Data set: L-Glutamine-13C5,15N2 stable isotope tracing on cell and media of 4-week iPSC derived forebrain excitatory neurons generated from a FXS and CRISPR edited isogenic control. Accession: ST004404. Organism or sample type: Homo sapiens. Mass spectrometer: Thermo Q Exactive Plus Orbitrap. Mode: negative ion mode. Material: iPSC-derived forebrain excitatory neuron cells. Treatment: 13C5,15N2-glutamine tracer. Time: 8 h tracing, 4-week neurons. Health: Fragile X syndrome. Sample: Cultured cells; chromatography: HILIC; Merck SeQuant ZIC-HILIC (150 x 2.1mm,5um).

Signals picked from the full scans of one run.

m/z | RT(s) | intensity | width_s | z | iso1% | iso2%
490.979 | 478 | 7.8e4 | 3 | - | - | -
236.053 | 478 | 7.0e4 | 3 | - | - | -
96.008 | 478 | 6.5e4 | 6 | - | - | -
383.065 | 478 | 1.2e5 | 10 | - | - | -
366.874 | 478 | 1.2e5 | 4 | - | - | -
383.078 | 478 | 5.5e4 | 8 | - | - | -
137.035 | 479 | 5.0e5 | 16 | - | - | -
84.008 | 479 | 3.7e5 | 247 | - | - | -
94.029 | 479 | 3.5e5 | 20 | - | - | -
269.088 | 479 | 3.3e5 | 7 | - | - | -
122.035 | 479 | 3.3e5 | 6 | - | - | -
205.052 | 479 | 3.3e5 | 27 | - | - | -
86.031 | 479 | 3.2e5 | 11 | - | - | -
141.018 | 479 | 2.7e5 | 28 | - | - | -
205.035 | 479 | 2.5e5 | 34 | - | - | -
269.133 | 479 | 2.5e5 | 10 | - | - | -
177.040 | 479 | 2.4e5 | 18 | - | - | -
336.107 | 479 | 2.4e5 | 8 | - | - | -
283.023 | 479 | 2.2e5 | 11 | - | - | -
402.079 | 479 | 2.1e5 | 8 | - | - | -
299.099 | 479 | 2.0e5 | 13 | - | - | -
400.165 | 479 | 1.9e5 | 23 | - | - | -
239.023 | 479 | 1.9e5 | 10 | - | - | -
82.040 | 479 | 1.8e5 | 6 | - | - | -
303.009 | 479 | 1.8e5 | 7 | - | - | -
108.055 | 479 | 1.7e5 | 10 | - | - | -
112.015 | 479 | 1.6e5 | 10 | - | - | -
417.188 | 479 | 1.6e5 | 25 | - | - | -
367.336 | 479 | 1.5e5 | 7 | - | - | -
222.062 | 479 | 1.5e5 | 21 | - | - | -
366.884 | 479 | 1.4e5 | 4 | - | - | -
141.003 | 479 | 1.3e5 | 13 | - | - | -
417.211 | 479 | 1.2e5 | 7 | - | - | -
267.072 | 479 | 1.2e5 | 12 | - | - | -
306.088 | 479 | 1.1e5 | 10 | - | - | -
307.151 | 479 | 1.1e5 | 13 | - | - | -
575.054 | 479 | 9.7e4 | 16 | - | - | -
298.156 | 479 | 9.3e4 | 18 | - | - | -
419.086 | 479 | 9.2e4 | 6 | - | - | -
91.528 | 479 | 8.7e4 | 6 | - | - | -
